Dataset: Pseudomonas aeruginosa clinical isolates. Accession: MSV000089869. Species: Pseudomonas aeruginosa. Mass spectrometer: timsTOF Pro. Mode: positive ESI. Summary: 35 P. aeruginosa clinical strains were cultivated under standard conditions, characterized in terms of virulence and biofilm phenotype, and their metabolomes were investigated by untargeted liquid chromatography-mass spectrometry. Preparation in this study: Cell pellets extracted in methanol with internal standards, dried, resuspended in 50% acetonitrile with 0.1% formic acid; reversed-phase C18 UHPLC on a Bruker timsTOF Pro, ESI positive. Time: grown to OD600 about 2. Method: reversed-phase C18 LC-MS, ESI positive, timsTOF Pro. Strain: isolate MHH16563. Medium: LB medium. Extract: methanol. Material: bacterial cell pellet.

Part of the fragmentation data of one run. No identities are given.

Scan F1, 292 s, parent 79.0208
Product m/z, rel. int.
46.9940, 5
48.9736, 6
61.0107, 12
62.0186, 6
62.9889, 4
63.9972, 100
77.0388, 3
79.0206, 43

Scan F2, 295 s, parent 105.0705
Product m/z, rel. int.
50.0152, 15
51.0216, 35
52.0252, 10
52.0317, 9
77.0373, 47
79.0535, 35
81.0326, 8
95.0461, 4
103.0551, 10
103.0663, 7
105.0697, 100

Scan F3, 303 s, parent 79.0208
Product m/z, rel. int.
48.9743, 4
60.9863, 3
61.0107, 11
62.0187, 4
62.9893, 5
63.9972, 100
65.0001, 2
66.4755, 3
77.0372, 2
79.0208, 49

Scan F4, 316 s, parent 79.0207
Product m/z, rel. int.
46.9940, 7
48.9734, 10
61.0104, 24
62.0176, 10
62.9895, 8
63.9974, 100
64.9701, 2
65.0008, 4
76.9985, 3
79.0203, 45

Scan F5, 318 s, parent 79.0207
Product m/z, rel. int.
46.9937, 7
48.9730, 6
60.9737, 2
61.0098, 13
62.9896, 8
63.9972, 100
79.0207, 32

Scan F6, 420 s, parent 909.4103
Product m/z, rel. int.
70.0646, 50
84.0443, 8
102.0549, 4
167.0818, 2
169.1339, 2
215.1394, 100
216.1430, 8
338.1357, 2
455.2141, 23
456.2186, 5

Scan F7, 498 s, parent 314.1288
Product m/z, rel. int.
69.0703, 2
70.0651, 10
72.0810, 4
103.0517, 2
105.0469, 3
110.0627, 2
115.0553, 19
116.0585, 5
120.0818, 9
121.0807, 3
129.0569, 2
130.0490, 2
130.0639, 5
140.0618, 3
141.0575, 2
142.0636, 11
143.0776, 4
143.1187, 3
156.0788, 2
168.0689, 17
169.0767, 100
170.0808, 4
171.0566, 3
173.0927, 2
200.1398, 3
241.1101, 2
298.1326, 2
314.1271, 13

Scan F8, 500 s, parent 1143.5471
Product m/z, rel. int.
70.0660, 3
86.0965, 3
167.0821, 4
184.1086, 6
212.1034, 36
213.1068, 3
229.1552, 50
230.1581, 3
298.1419, 2
316.1483, 5
343.1948, 2
344.2020, 2
354.1676, 3
423.2246, 3
440.2515, 54
441.2545, 12
442.2554, 3
510.2251, 3
527.2448, 6
528.2460, 3
553.3336, 2
738.3569, 3
755.3885, 100
756.3918, 41
757.3962, 8
758.3896, 2

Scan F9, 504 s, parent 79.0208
Product m/z, rel. int.
46.9943, 11
48.9726, 8
58.5038, 4
61.0096, 8
62.0174, 10
62.9888, 11
63.9973, 100
64.9966, 3
65.4778, 3
77.0426, 3
79.0209, 29

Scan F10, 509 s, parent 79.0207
Product m/z, rel. int.
46.9935, 7
48.9731, 30
61.0101, 22
62.9896, 9
63.7545, 3
63.9973, 100
64.0387, 2
64.5035, 3
79.0211, 34

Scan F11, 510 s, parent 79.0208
Product m/z, rel. int.
46.9935, 11
48.9736, 13
61.0113, 4
62.0178, 8
62.9896, 12
63.0219, 4
63.9976, 100
64.9714, 3
64.9953, 3
79.0209, 41

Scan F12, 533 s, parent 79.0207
Product m/z, rel. int.
46.9934, 9
47.0015, 2
48.9742, 4
51.0230, 4
61.0097, 12
62.0182, 8
62.9890, 8
63.9978, 100
64.9685, 4
79.0211, 56

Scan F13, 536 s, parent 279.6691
Product m/z, rel. int.
55.0536, 8
57.0569, 3
70.0645, 100
71.0684, 5
72.0802, 36
77.0381, 3
103.0550, 2
120.0811, 21
121.0844, 3
171.1490, 5

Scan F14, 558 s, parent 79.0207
Product m/z, rel. int.
45.9871, 2
46.9939, 17
47.9623, 4
48.9733, 11
61.0117, 7
62.0182, 12
62.9893, 8
63.9975, 100
64.9684, 3
79.0210, 27

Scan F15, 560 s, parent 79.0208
Product m/z, rel. int.
45.9852, 2
46.9972, 3
48.9741, 18
61.0097, 8
62.0175, 8
62.9891, 14
63.9974, 100
64.9650, 3
65.9816, 4
67.9908, 4
79.0203, 24

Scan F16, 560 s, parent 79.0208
Product m/z, rel. int.
45.9870, 5
46.9939, 23
48.9731, 9
59.9658, 3
61.0109, 9
62.0176, 9
62.9888, 11
63.9974, 100
79.0210, 49

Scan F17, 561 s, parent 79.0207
Product m/z, rel. int.
46.9930, 7
47.9649, 3
48.9734, 14
61.0103, 12
62.0187, 7
62.9891, 12
63.0216, 3
63.9970, 100
64.9672, 3
68.4997, 5
69.4859, 4
79.0214, 30

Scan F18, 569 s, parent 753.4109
Product m/z, rel. int.
70.0644, 100
72.0816, 11
86.0958, 31
101.0714, 12
156.0436, 9
173.1280, 25
199.1069, 16
211.1432, 13
212.1436, 9
215.1380, 88
216.1401, 13
217.1190, 14
226.1176, 15
227.1020, 10
230.1125, 11
244.0932, 10
244.1288, 15
294.1814, 11
309.1991, 10
341.1429, 16
440.2508, 12
454.2308, 16
455.2328, 15
538.3070, 9
546.2938, 10
639.3489, 13
654.3425, 31
655.3449, 13

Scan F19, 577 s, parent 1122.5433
Product m/z, rel. int.
70.0644, 9
257.1256, 7
354.1765, 6
359.2049, 15
360.2080, 5
373.2207, 5
387.2002, 5
405.2083, 5
501.2473, 31
502.2603, 10
525.2786, 6
527.2941, 18
572.3161, 7
582.2996, 5
603.3251, 16
604.3296, 6
655.3189, 20
656.3232, 10
679.3462, 5
752.3708, 5
771.4106, 5
865.4495, 32
866.4518, 18
867.4550, 6
911.4550, 6
1033.5359, 11
1034.5360, 8
1122.5416, 100

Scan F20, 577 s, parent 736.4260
Product m/z, rel. int.
70.0649, 23
72.0801, 9
116.0717, 8
155.0829, 3
169.1336, 4
183.1487, 4
187.1441, 2
195.1129, 2
197.1271, 6
200.1393, 10
211.1451, 3
213.1232, 100
214.1274, 8
228.1367, 4
230.1140, 6
391.2346, 3
409.2437, 2
581.3395, 3
581.8342, 3
630.3685, 3
630.8763, 2
678.9044, 2

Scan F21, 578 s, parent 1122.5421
Product m/z, rel. int.
70.0646, 16
257.1255, 7
359.2060, 21
393.1925, 5
484.2529, 5
501.2468, 28
502.2557, 11
525.2792, 8
527.2957, 17
528.2932, 7
532.2549, 5
572.3149, 6
598.2979, 7
601.3112, 6
603.3269, 13
655.3195, 19
656.3242, 8
743.3887, 6
771.4100, 6
865.4474, 32
866.4528, 14
867.4543, 5
911.4592, 6
1008.5073, 6
1033.5319, 10
1034.5428, 6
1105.5099, 5
1122.5415, 100

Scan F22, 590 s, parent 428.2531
Product m/z, rel. int.
55.0537, 2
70.0645, 100
71.0683, 2
72.0806, 16
74.0595, 5
169.1348, 4
171.1125, 4
197.1297, 5
199.1078, 5
263.1395, 7
280.1656, 2
296.1967, 4
298.1765, 12
369.2518, 2
397.2446, 6

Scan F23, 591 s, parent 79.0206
Product m/z, rel. int.
46.9940, 15
48.9736, 5
61.0105, 14
62.0178, 15
63.9973, 100
67.9929, 3
79.0207, 50

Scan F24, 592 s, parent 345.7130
Product m/z, rel. int.
55.0521, 11
70.0643, 100
71.0668, 19
78.0487, 9
84.0825, 8
86.0958, 11
94.0727, 7
105.0726, 7
111.0778, 8
114.0237, 7
116.0738, 18
119.0492, 12
125.0961, 7
130.0630, 7
146.0600, 8
153.0437, 10
169.0789, 8
196.1143, 7
197.0883, 9
223.1605, 12
228.1025, 8
237.1154, 7
255.1145, 10
261.1179, 7
271.0945, 7
303.1399, 12
327.1028, 7
329.6535, 8

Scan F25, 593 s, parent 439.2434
Product m/z, rel. int.
57.0332, 4
70.0643, 100
71.0674, 5
72.0794, 11
74.0589, 17
84.0440, 4
86.0961, 15
93.0689, 3
101.0703, 3
105.0329, 3
110.0705, 4
116.0708, 5
120.0820, 5
130.0659, 4
136.0605, 3
155.0809, 4
169.1334, 5
170.1344, 6
171.1124, 9
181.0749, 6
182.0834, 14
211.1433, 3
263.1369, 3
298.1828, 3
299.1729, 3
360.1918, 4
388.7192, 5
419.2275, 3

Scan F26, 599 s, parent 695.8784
Product m/z, rel. int.
70.0645, 100
72.0806, 36
84.0432, 15
110.0708, 14
126.0565, 14
127.0892, 11
130.0639, 18
136.0748, 14
147.0774, 11
155.0810, 11
181.0993, 13
183.1504, 15
186.1230, 20
211.1441, 15
217.1343, 12
227.1010, 12
229.1566, 31
230.1148, 15
240.1174, 10
244.1271, 26
284.1254, 46
326.2092, 69
327.2078, 11
328.2106, 10
397.2048, 17
427.6563, 10
493.7571, 10
673.3425, 15

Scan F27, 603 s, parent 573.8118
Product m/z, rel. int.
55.0534, 3
70.0645, 57
71.0679, 3
72.0802, 36
73.0849, 2
86.0959, 4
98.0597, 3
118.0868, 3
120.0810, 4
126.0569, 2
171.1496, 24
172.1525, 5
195.1129, 3
199.1442, 16
200.1469, 2
217.1344, 3
227.1049, 3
318.2167, 2
426.2164, 8
426.7180, 5
461.2750, 3
474.7433, 100
475.2448, 44
475.7458, 16
476.2480, 4
480.2573, 5
526.2623, 3

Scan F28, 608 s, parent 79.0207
Product m/z, rel. int.
46.9943, 21
48.9732, 14
61.0107, 9
62.0185, 10
62.9899, 10
63.9972, 100
79.0208, 42

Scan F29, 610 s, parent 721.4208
Product m/z, rel. int.
70.0648, 68
71.0687, 3
84.0436, 3
86.0958, 7
98.0601, 3
116.0716, 3
120.0813, 3
150.0912, 5
152.0459, 4
167.1186, 4
183.1498, 14
195.1140, 5
211.1433, 7
222.1230, 3
229.1552, 100
230.1587, 14
237.1351, 3
245.1132, 3
265.1296, 6
283.1406, 3
320.1610, 8
362.1841, 3
380.1952, 5
405.2538, 3
433.2470, 4
439.2910, 9
465.2791, 4
493.2776, 7

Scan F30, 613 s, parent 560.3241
Product m/z, rel. int.
70.0649, 100
72.0800, 51
84.0430, 7
84.0816, 17
86.0958, 22
98.0591, 6
116.0693, 8
120.0822, 9
155.0843, 12
169.1384, 6
199.1056, 6
208.1093, 10
213.0850, 13
213.1607, 10
217.1348, 14
226.1214, 9
229.1561, 7
243.1358, 14
245.1294, 10
344.1836, 9
360.1921, 7
440.2652, 7
454.2512, 9
489.7909, 6
503.7831, 6
510.7914, 8
552.2499, 7
560.3248, 10

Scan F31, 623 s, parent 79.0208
Product m/z, rel. int.
45.9748, 2
46.9942, 41
47.9652, 4
48.9729, 13
61.0100, 9
62.0171, 5
62.9891, 12
63.9971, 100
64.9675, 3
64.9740, 2
64.9976, 2
65.9927, 3
79.0201, 4

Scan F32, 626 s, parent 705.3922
Product m/z, rel. int.
70.0650, 100
72.0798, 15
86.0952, 5
120.0801, 14
127.0580, 5
136.0731, 6
155.0813, 18
155.1170, 5
183.1107, 8
183.1514, 8
199.1457, 6
211.1472, 8
212.1042, 5
230.1153, 41
231.1166, 10
231.1330, 5
244.1281, 5
245.1119, 11
255.1745, 6
263.1372, 8
344.1796, 5
360.1931, 11
413.2646, 5
461.2316, 7
526.7423, 7
576.8397, 9
621.7724, 7
666.2286, 6

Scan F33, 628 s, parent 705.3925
Product m/z, rel. int.
70.0649, 83
86.0950, 20
116.0715, 11
127.0856, 11
155.0807, 18
169.1367, 8
183.1494, 22
184.1510, 7
197.1289, 11
201.1432, 9
211.1460, 14
215.1415, 13
217.1339, 9
229.1582, 13
230.1137, 100
235.1215, 7
263.1367, 14
360.1917, 26
407.1371, 7
428.1971, 7
486.2730, 7
507.2620, 8
569.2275, 10
589.3230, 9
600.8289, 9
632.1515, 7
668.2488, 7
703.8624, 11

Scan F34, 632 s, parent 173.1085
Product m/z, rel. int.
46.9929, 10
56.0579, 14
70.0644, 7
77.0404, 8
87.0224, 8
91.0534, 6
104.0142, 9
104.0502, 18
105.0491, 13
109.1001, 6
118.0651, 9
120.0458, 10
128.0533, 9
129.0516, 7
130.0632, 17
131.0590, 10
143.0714, 9
144.0690, 16
145.0704, 6
150.0151, 10
156.0829, 17
171.0883, 12
173.1078, 100

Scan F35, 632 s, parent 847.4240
Product m/z, rel. int.
70.0643, 42
73.0848, 20
86.0950, 27
110.0737, 39
119.0829, 17
126.0570, 18
127.0860, 41
141.1027, 20
155.0804, 21
186.1232, 20
211.1434, 20
211.1530, 16
215.1005, 17
230.1152, 16
256.1269, 23
263.1372, 36
266.1478, 17
301.1520, 17
455.2755, 17
625.3578, 17
740.8680, 72
741.3691, 42
741.8723, 23
760.3719, 17
790.3917, 19
816.4371, 16
838.4208, 17
847.4236, 100

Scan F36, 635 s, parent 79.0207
Product m/z, rel. int.
46.9940, 6
48.9731, 5
61.0101, 12
62.0165, 2
62.9887, 4
63.9417, 3
63.9974, 100
64.9672, 4
79.0206, 25

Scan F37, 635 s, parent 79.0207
Product m/z, rel. int.
46.9943, 10
61.0105, 12
62.0186, 7
63.9757, 2
63.9976, 100
64.9698, 4
76.9976, 5
79.0209, 28

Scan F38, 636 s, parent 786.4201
Product m/z, rel. int.
70.0642, 67
84.0432, 21
86.0959, 38
140.0720, 24
152.0565, 13
157.0985, 12
169.1321, 14
183.1166, 13
183.1492, 18
184.1061, 31
197.1279, 18
217.1346, 17
230.1133, 18
244.1282, 25
259.1004, 13
296.1985, 21
473.2749, 14
517.1715, 18
625.3758, 13
668.3690, 13
671.8617, 34
672.3896, 25
672.8744, 21
673.3692, 21
681.6650, 13
777.4165, 41
777.9147, 41
786.4221, 100

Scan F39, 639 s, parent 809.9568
Product m/z, rel. int.
70.0645, 58
72.0797, 11
84.0440, 5
86.0958, 10
126.0549, 8
182.1180, 5
183.1493, 6
184.1541, 5
195.1132, 7
200.1387, 18
211.1456, 5
228.1360, 9
229.1532, 7
230.1153, 8
263.1398, 38
264.1433, 8
298.1769, 5
308.1955, 6
310.6743, 7
360.1930, 100
361.1958, 19
409.2439, 14
459.2602, 6
519.2941, 6
565.3342, 6
630.3758, 7
638.3475, 6
639.3541, 7

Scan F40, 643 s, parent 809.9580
Product m/z, rel. int.
70.0651, 34
72.0810, 4
86.0962, 4
126.0552, 3
183.1498, 4
195.1120, 6
197.1299, 5
200.1397, 13
228.1349, 6
263.1392, 45
264.1428, 6
296.1964, 3
308.1964, 5
310.6710, 3
360.1927, 100
361.1962, 17
391.2333, 4
409.2477, 3
459.2598, 7
537.3015, 4
610.3575, 3
620.3409, 5
630.3679, 8
630.8707, 8
638.3484, 4
678.8963, 4
679.3969, 3
809.9576, 6

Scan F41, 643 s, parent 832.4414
Product m/z, rel. int.
70.0641, 5
104.0537, 4
136.0406, 4
153.1387, 5
183.1495, 8
229.1541, 9
230.1129, 5
244.1267, 4
245.1118, 4
245.1261, 6
334.1704, 4
529.3077, 5
580.3104, 6
621.8471, 6
672.6318, 4
709.8763, 5
718.8839, 5
736.3912, 8
736.8901, 7
750.4081, 5
754.1835, 6
758.4041, 16
758.9044, 9
759.4105, 6
810.4192, 7
822.4385, 7
830.9398, 4
832.4390, 100

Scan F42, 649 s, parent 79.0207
Product m/z, rel. int.
46.9937, 2
61.0104, 17
62.0171, 4
62.9896, 4
63.9972, 100
79.0208, 57

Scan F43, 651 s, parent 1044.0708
Product m/z, rel. int.
70.0643, 26
72.0797, 7
155.0825, 5
167.1173, 5
217.1350, 5
228.1345, 7
230.1145, 5
245.1135, 100
246.1159, 25
342.1815, 14
355.1647, 5
396.2756, 5
409.2433, 11
455.2707, 10
472.2881, 7
583.3212, 14
584.3284, 10
585.3312, 5
610.3566, 5
827.4211, 52
828.4250, 19
830.4241, 5
921.5197, 6
922.0116, 8
926.4849, 5
933.5244, 6
1032.5922, 5
1044.0710, 74

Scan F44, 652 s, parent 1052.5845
Product m/z, rel. int.
70.0639, 35
101.0749, 8
200.1413, 9
226.1535, 8
245.1135, 100
246.1171, 8
308.1956, 8
342.1804, 10
355.1586, 10
373.1730, 13
409.2459, 11
455.2650, 11
472.2922, 7
486.2737, 9
537.2989, 7
583.3209, 19
638.3503, 9
639.3536, 10
827.4318, 22
828.4378, 10
933.5261, 12
940.9962, 9
941.4985, 10
1033.5985, 10
1043.5663, 34
1044.0731, 38
1044.5732, 27
1045.0824, 16

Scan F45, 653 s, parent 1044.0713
Product m/z, rel. int.
70.0648, 16
120.0810, 4
148.0600, 5
200.1394, 5
209.0922, 3
228.1350, 6
230.1123, 3
245.1138, 100
246.1179, 10
308.1980, 5
342.1793, 6
355.1631, 5
427.2702, 4
455.2700, 4
472.2908, 6
583.3214, 14
584.3262, 5
638.3501, 11
827.4211, 30
828.4261, 16
834.4600, 4
921.5184, 7
922.0256, 5
922.5234, 5
933.5284, 5
1032.5950, 5
1033.5995, 4
1044.0698, 69

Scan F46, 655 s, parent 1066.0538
Product m/z, rel. int.
70.0648, 18
112.0764, 6
121.0302, 7
173.1276, 8
200.1393, 12
312.1613, 6
342.1909, 9
495.1743, 8
583.3300, 12
766.3384, 7
772.2947, 7
805.4146, 6
814.9245, 7
820.4505, 7
854.4160, 6
887.4420, 7
890.8881, 7
931.0099, 7
933.4695, 9
943.9899, 8
951.9799, 8
986.4634, 7
1001.0245, 10
1035.0165, 8
1044.0396, 12
1045.0283, 10
1057.0607, 8
1066.0548, 100

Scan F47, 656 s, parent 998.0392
Product m/z, rel. int.
70.0644, 16
71.0690, 5
130.0702, 3
141.1364, 3
183.1486, 5
197.1226, 3
211.1478, 7
245.1122, 8
269.1044, 4
330.6702, 3
383.2272, 6
391.2319, 4
425.7528, 3
635.8591, 3
712.9070, 3
818.9482, 4
828.4503, 3
829.4064, 3
849.4221, 3
850.4158, 3
865.5161, 3
866.0062, 5
901.0435, 3
986.6642, 4
987.5596, 5
988.0560, 13
988.5594, 8
998.0424, 100

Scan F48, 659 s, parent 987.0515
Product m/z, rel. int.
70.0650, 10
72.0792, 4
86.0961, 4
120.0802, 4
126.0563, 4
148.0601, 5
183.1482, 4
211.1440, 4
245.1135, 100
246.1168, 11
342.1810, 5
355.1611, 4
373.1748, 5
427.2727, 4
455.2675, 4
472.2902, 6
555.3284, 4
583.3235, 18
584.3245, 5
751.4308, 4
827.4230, 31
828.4267, 11
864.5010, 16
865.0018, 17
865.5019, 7
866.0021, 4
926.4886, 4
987.0491, 89

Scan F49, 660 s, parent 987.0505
Product m/z, rel. int.
70.0647, 20
120.0809, 5
126.0546, 5
195.1119, 6
211.1442, 5
217.1342, 4
245.1143, 100
246.1185, 12
342.1787, 11
355.1617, 3
421.2766, 3
455.2632, 4
472.2920, 6
537.3018, 4
555.3284, 3
583.3223, 11
584.3256, 5
610.3571, 3
638.3503, 8
827.4206, 26
828.4260, 8
829.4334, 7
864.4987, 11
865.0010, 7
865.5027, 4
933.5280, 4
947.5444, 3
987.0500, 72

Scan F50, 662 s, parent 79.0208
Product m/z, rel. int.
45.0762, 3
45.9737, 6
46.9945, 22
48.9738, 45
59.9665, 6
61.0092, 7
62.9893, 17
63.9973, 100
65.0003, 7
68.9918, 5
77.0070, 4

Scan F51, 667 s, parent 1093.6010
Product m/z, rel. int.
70.0642, 20
120.0815, 15
199.1090, 27
227.1018, 23
228.1118, 14
246.1294, 15
298.1759, 13
344.1810, 100
375.2426, 14
410.2545, 13
454.2341, 13
455.2657, 36
472.2944, 23
510.2944, 14
554.3351, 18
555.3281, 31
583.3228, 30
584.3254, 24
620.3398, 21
638.3443, 27
834.4663, 15
856.2758, 14
913.9271, 14
926.4814, 52
927.4916, 28
1033.5991, 24
1036.9056, 14
1093.5969, 45
